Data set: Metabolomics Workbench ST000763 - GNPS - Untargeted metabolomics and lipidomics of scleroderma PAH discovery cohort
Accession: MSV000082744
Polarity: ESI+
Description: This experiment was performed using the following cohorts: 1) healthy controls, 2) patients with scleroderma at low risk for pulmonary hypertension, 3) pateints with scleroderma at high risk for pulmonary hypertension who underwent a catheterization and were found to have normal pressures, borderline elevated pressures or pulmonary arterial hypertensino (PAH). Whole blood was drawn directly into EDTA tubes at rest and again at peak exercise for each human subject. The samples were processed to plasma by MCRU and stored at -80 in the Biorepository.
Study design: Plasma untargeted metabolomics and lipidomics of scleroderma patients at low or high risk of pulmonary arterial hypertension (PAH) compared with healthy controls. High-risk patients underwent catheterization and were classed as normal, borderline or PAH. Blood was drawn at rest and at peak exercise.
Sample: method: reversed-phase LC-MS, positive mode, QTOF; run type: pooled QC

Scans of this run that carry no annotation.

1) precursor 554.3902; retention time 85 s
184.073 | 404
413.267 | 54
478.329 | 42
496.339 | 1000
519.403 | 55
554.392 | 169

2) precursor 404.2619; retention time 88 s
111.008 | 179
112.011 | 55
129.018 | 1000
130.022 | 360
139.003 | 609
140.006 | 282
157.013 | 413
158.017 | 188
185.081 | 903
186.085 | 750
213.076 | 189
214.080 | 177
217.035 | 313
218.037 | 181
259.155 | 271
260.159 | 576
269.141 | 62
270.144 | 131
273.098 | 213
274.101 | 323
288.156 | 48
329.161 | 244
330.164 | 875
361.223 | 61
362.227 | 490

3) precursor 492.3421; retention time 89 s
88.113 | 1000
89.116 | 330
251.046 | 173
307.110 | 273
363.173 | 542
419.231 | 440
474.364 | 45
475.296 | 856
475.392 | 145

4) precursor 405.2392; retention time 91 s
129.019 | 535
130.022 | 260
131.024 | 292
139.003 | 313
140.007 | 179
141.007 | 160
157.013 | 216
158.015 | 114
159.018 | 134
185.082 | 465
186.084 | 428
187.087 | 374
214.080 | 108
215.080 | 159
218.039 | 99
219.040 | 115
259.156 | 148
260.156 | 196
261.159 | 322
271.145 | 86
273.095 | 88
274.098 | 139
275.102 | 181
329.164 | 90
330.163 | 201
331.165 | 710
363.227 | 344
405.236 | 1000

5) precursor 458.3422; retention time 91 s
121.063 | 59
133.087 | 85
165.091 | 72
247.205 | 69
281.246 | 46
291.234 | 74
315.181 | 356
423.345 | 69
441.322 | 884
458.347 | 1000

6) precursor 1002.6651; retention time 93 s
475.224 | 10
496.337 | 52
518.321 | 53
519.320 | 7
534.297 | 161
754.984 | 11
991.669 | 150
992.687 | 11
1002.656 | 1000

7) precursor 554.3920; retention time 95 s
184.073 | 132
478.329 | 79
496.339 | 1000
554.393 | 124

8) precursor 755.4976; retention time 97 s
104.108 | 73
184.075 | 94
459.251 | 242
460.252 | 90
478.329 | 84
496.340 | 735
497.343 | 430
518.322 | 1000
519.327 | 501
755.492 | 736

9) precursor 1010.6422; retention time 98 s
104.108 | 9
459.248 | 16
496.342 | 30
510.355 | 10
518.322 | 166
534.297 | 10
544.336 | 45
762.979 | 35
926.522 | 15
1007.426 | 10
1010.646 | 1000

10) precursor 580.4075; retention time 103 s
184.074 | 114
504.345 | 70
522.356 | 1000
580.408 | 178

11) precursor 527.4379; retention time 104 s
59.064 | 115
89.063 | 26
104.107 | 29
133.086 | 17
134.086 | 23
160.018 | 29
184.074 | 63
327.201 | 20
327.293 | 16
328.210 | 24
339.285 | 24
440.348 | 19
467.240 | 19
468.293 | 226
469.320 | 33
484.268 | 15
485.267 | 52
491.308 | 29
504.340 | 35
509.288 | 15
509.366 | 20
510.358 | 22
510.377 | 22
510.399 | 102
510.430 | 27
522.337 | 15
522.364 | 59
527.439 | 1000

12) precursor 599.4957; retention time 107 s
59.064 | 100
319.195 | 1000
599.494 | 871

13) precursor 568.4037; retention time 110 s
184.074 | 159
492.346 | 53
510.355 | 1000
568.406 | 162

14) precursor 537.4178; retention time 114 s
184.077 | 48
239.160 | 50
281.055 | 67
319.195 | 85
477.181 | 1000
484.392 | 44
492.353 | 78
493.351 | 78
501.380 | 78
502.389 | 178
502.417 | 51
519.394 | 68
520.407 | 234
537.416 | 861

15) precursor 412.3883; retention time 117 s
59.064 | 283
83.084 | 14
88.115 | 114
100.114 | 167
109.095 | 16
129.072 | 17
137.053 | 18
161.135 | 19
213.010 | 22
224.146 | 17
293.219 | 20
311.177 | 20
325.178 | 62
325.221 | 14
325.282 | 39
353.278 | 36
353.328 | 14
354.213 | 29
359.301 | 29
377.263 | 22
377.308 | 62
377.340 | 30
394.334 | 38
395.231 | 38
395.316 | 146
395.331 | 58
395.379 | 38
412.389 | 1000

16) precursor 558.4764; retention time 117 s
97.102 | 40
189.165 | 97
207.175 | 158
225.186 | 250
243.195 | 75
245.226 | 157
261.207 | 261
263.238 | 242
281.248 | 1000
299.260 | 239
317.270 | 540
417.297 | 258
469.402 | 69
487.409 | 71
505.425 | 668
523.436 | 704
540.323 | 87
541.445 | 465

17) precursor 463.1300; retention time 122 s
149.045 | 87
207.033 | 349
223.063 | 635
265.019 | 124
266.994 | 70
281.052 | 1000
297.082 | 370
341.018 | 82
342.017 | 65
355.069 | 300
359.188 | 90
371.103 | 250
445.123 | 109
446.123 | 51
463.136 | 243

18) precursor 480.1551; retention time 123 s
149.045 | 101
167.056 | 48
207.032 | 424
223.064 | 701
265.021 | 52
267.000 | 120
281.051 | 1000
297.083 | 466
341.019 | 54
355.069 | 326
371.101 | 371
429.089 | 42
445.121 | 147
463.130 | 459
480.157 | 162

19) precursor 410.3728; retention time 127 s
59.064 | 186
85.102 | 8
88.114 | 31
102.127 | 14
149.024 | 11
151.027 | 16
151.073 | 49
165.088 | 11
179.103 | 24
180.103 | 18
181.082 | 18
240.136 | 14
323.207 | 64
374.313 | 9
375.256 | 39
375.286 | 26
375.328 | 35
393.245 | 35
393.280 | 27
393.307 | 49
410.372 | 1000

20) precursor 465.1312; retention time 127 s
59.065 | 176
88.111 | 287
207.027 | 440
209.035 | 111
223.066 | 343
224.065 | 458
225.053 | 230
225.065 | 1000
281.051 | 751
283.059 | 496
293.304 | 590
345.193 | 427
345.211 | 427
355.076 | 288
357.070 | 434
378.218 | 595
391.289 | 151
402.336 | 460
405.248 | 154
405.315 | 616

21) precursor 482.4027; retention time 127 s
133.090 | 65
207.033 | 108
208.030 | 55
209.031 | 128
223.064 | 190
224.070 | 79
225.062 | 274
281.053 | 186
282.053 | 121
283.049 | 403
283.181 | 195
297.087 | 93
297.155 | 79
298.084 | 86
299.081 | 259
343.026 | 64
357.076 | 316
371.112 | 63
373.096 | 144
373.111 | 90
401.332 | 69
429.333 | 108
447.122 | 127
447.348 | 53
465.137 | 449
465.356 | 133
465.376 | 343
482.406 | 1000

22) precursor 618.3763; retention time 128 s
88.113 | 228
340.258 | 34
558.340 | 43
559.166 | 116
600.478 | 76
601.372 | 50
618.378 | 1000

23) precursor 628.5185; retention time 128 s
59.062 | 62
109.103 | 43
277.218 | 141
281.252 | 59
295.228 | 1000
297.241 | 50
341.306 | 86
415.275 | 48
487.282 | 58
546.362 | 636
547.401 | 55
547.455 | 82
557.457 | 298
565.392 | 56
565.489 | 56
569.319 | 258
575.481 | 186
593.485 | 192
611.461 | 87
611.487 | 394
628.516 | 623

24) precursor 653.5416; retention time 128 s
59.063 | 103
184.073 | 51
185.076 | 22
295.205 | 26
296.200 | 21
375.225 | 11
375.313 | 7
512.402 | 9
533.350 | 9
552.435 | 78
593.393 | 42
635.408 | 25
635.473 | 10
636.389 | 10
653.547 | 1000

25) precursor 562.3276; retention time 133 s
86.097 | 9
162.954 | 34
341.304 | 19
491.397 | 15
502.278 | 9
503.253 | 208
509.397 | 14
545.297 | 9
545.398 | 10
545.423 | 16
562.326 | 1000

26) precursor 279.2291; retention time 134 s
98.976 | 983
121.027 | 79
149.023 | 1000
158.996 | 495
159.033 | 668
173.050 | 61
196.146 | 55
201.046 | 569
205.088 | 68
219.020 | 81
219.054 | 213
219.089 | 211
279.229 | 402

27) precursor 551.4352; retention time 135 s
59.063 | 51
184.074 | 125
295.195 | 1000
507.370 | 46
551.437 | 915

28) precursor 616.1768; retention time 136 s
498.153 | 15
557.164 | 129
616.176 | 1000

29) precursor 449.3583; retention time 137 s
59.063 | 106
107.082 | 14
157.101 | 11
201.162 | 13
282.106 | 15
346.309 | 85
366.167 | 35
366.223 | 70
389.207 | 36
413.342 | 93
417.304 | 9
431.351 | 43
449.358 | 1000

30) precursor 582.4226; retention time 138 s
184.073 | 105
506.360 | 69
524.372 | 1000
582.425 | 135

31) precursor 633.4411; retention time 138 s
59.063 | 148
185.078 | 52
281.247 | 177
299.129 | 50
450.312 | 142
498.155 | 446
546.361 | 179
547.358 | 45
548.356 | 281
556.165 | 197
557.143 | 68
557.169 | 113
571.171 | 69
571.194 | 138
573.427 | 92
575.414 | 69
616.172 | 1000
616.221 | 48
616.519 | 321

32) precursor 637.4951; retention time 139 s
104.107 | 31
184.073 | 181
185.076 | 31
321.219 | 10
359.217 | 15
381.266 | 10
444.180 | 11
506.350 | 15
506.366 | 22
521.270 | 58
524.376 | 9
547.358 | 13
577.294 | 63
602.500 | 10
635.377 | 20
637.503 | 1000

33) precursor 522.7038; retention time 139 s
59.068 | 61
88.113 | 157
100.115 | 79
104.108 | 188
163.151 | 67
166.063 | 136
184.073 | 1000
259.157 | 127
277.176 | 205
323.240 | 189
421.319 | 216
468.387 | 684
469.394 | 285
469.404 | 114
487.399 | 58
487.414 | 116
504.350 | 177
504.381 | 237
504.397 | 177
504.415 | 374
504.448 | 177
505.409 | 355
505.436 | 118

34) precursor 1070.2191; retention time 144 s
487.280 | 256
488.283 | 61
546.352 | 1000
547.356 | 407
1070.218 | 611

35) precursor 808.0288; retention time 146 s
184.075 | 63
487.281 | 342
488.275 | 47
524.361 | 73
525.804 | 43
546.350 | 1000
546.382 | 105
572.343 | 44
572.376 | 51
672.420 | 41
687.471 | 56
688.209 | 90
747.437 | 51
747.475 | 116
748.230 | 58
749.420 | 91
749.449 | 116
790.476 | 45
808.020 | 271

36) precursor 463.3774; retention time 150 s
165.090 | 30
403.212 | 440
403.247 | 18
427.358 | 128
428.317 | 26
445.369 | 37
463.376 | 1000

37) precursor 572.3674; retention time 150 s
104.109 | 29
367.327 | 19
513.294 | 360
572.364 | 1000

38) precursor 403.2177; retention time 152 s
59.062 | 5
67.057 | 5
129.017 | 72
139.009 | 24
185.090 | 27
273.090 | 22
273.104 | 22
320.130 | 24
320.160 | 24
320.203 | 24
321.216 | 60
329.170 | 49
403.215 | 1000

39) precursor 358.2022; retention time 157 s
256.963 | 44
313.144 | 109
341.093 | 1000
341.315 | 47
358.205 | 169

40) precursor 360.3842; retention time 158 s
88.112 | 84
105.033 | 184
163.076 | 1000
174.964 | 44
277.119 | 61
279.229 | 49
315.313 | 44
343.099 | 107
343.157 | 224
343.284 | 94

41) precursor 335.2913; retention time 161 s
59.060 | 12
59.066 | 12
121.028 | 23
149.025 | 177
173.126 | 28
205.087 | 23
234.161 | 48
252.140 | 25
252.174 | 33
252.208 | 25
275.099 | 17
282.238 | 18
282.259 | 35
293.153 | 27
335.291 | 1000

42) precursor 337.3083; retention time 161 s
55.060 | 8
59.065 | 20
67.061 | 17
84.078 | 24
126.070 | 29
127.087 | 26
135.059 | 12
152.042 | 13
152.057 | 19
166.098 | 27
172.982 | 7
180.149 | 14
185.123 | 21
194.091 | 11
201.047 | 33
212.110 | 23
216.869 | 23
236.137 | 89
253.128 | 17
254.157 | 128
277.083 | 17
279.101 | 61
309.313 | 37
337.304 | 1000

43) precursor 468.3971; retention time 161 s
88.114 | 75
133.087 | 106
177.108 | 57
279.227 | 51
283.178 | 345
289.250 | 34
347.227 | 47
348.234 | 134
381.217 | 59
397.339 | 65
405.364 | 282
405.380 | 119
415.359 | 628
433.367 | 853
451.369 | 419
451.393 | 42
468.396 | 1000

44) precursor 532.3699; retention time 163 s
104.108 | 67
119.089 | 43
429.276 | 40
473.301 | 513
532.374 | 1000

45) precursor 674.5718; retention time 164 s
100.113 | 167
184.073 | 583
415.164 | 37
527.305 | 41
557.440 | 27
614.189 | 94
614.301 | 71
614.427 | 115
616.176 | 77
616.197 | 37
657.495 | 35
674.570 | 1000

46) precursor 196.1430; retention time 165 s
69.962 | 158
73.032 | 42
84.079 | 60
112.054 | 206
113.950 | 769
137.067 | 58
137.112 | 38
151.096 | 61
154.096 | 313
154.978 | 934
196.146 | 1000

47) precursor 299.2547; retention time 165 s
59.064 | 178
67.053 | 76
69.074 | 74
81.069 | 42
88.110 | 98
95.090 | 45
96.951 | 235
102.131 | 176
130.937 | 785
133.105 | 53
140.106 | 82
180.984 | 172
183.145 | 63
187.002 | 743
195.129 | 97
199.103 | 131
212.143 | 68
239.022 | 108
243.059 | 594
245.230 | 236
257.148 | 112
263.237 | 357
265.253 | 227
281.246 | 1000
282.283 | 637

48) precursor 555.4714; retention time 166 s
58.888 | 6
59.062 | 138
492.332 | 9
497.294 | 13
537.463 | 9
538.440 | 27
555.474 | 1000

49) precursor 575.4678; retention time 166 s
223.159 | 26
279.234 | 29
389.344 | 27
403.358 | 52
433.331 | 24
443.346 | 37
447.333 | 45
461.362 | 61
475.406 | 21
521.438 | 36
539.438 | 45
557.456 | 521
575.465 | 1000

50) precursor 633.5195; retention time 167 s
59.063 | 119
353.197 | 25
353.209 | 17
355.221 | 25
498.147 | 9
513.312 | 7
551.285 | 7
570.368 | 17
571.188 | 12
573.377 | 7
598.457 | 10
615.457 | 18
616.155 | 18
616.206 | 5
619.473 | 25
633.519 | 1000

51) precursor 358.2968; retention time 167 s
87.044 | 104
205.083 | 29
212.238 | 41
228.086 | 32
247.050 | 35
256.964 | 66
298.272 | 184
341.095 | 675
341.320 | 33
358.297 | 1000
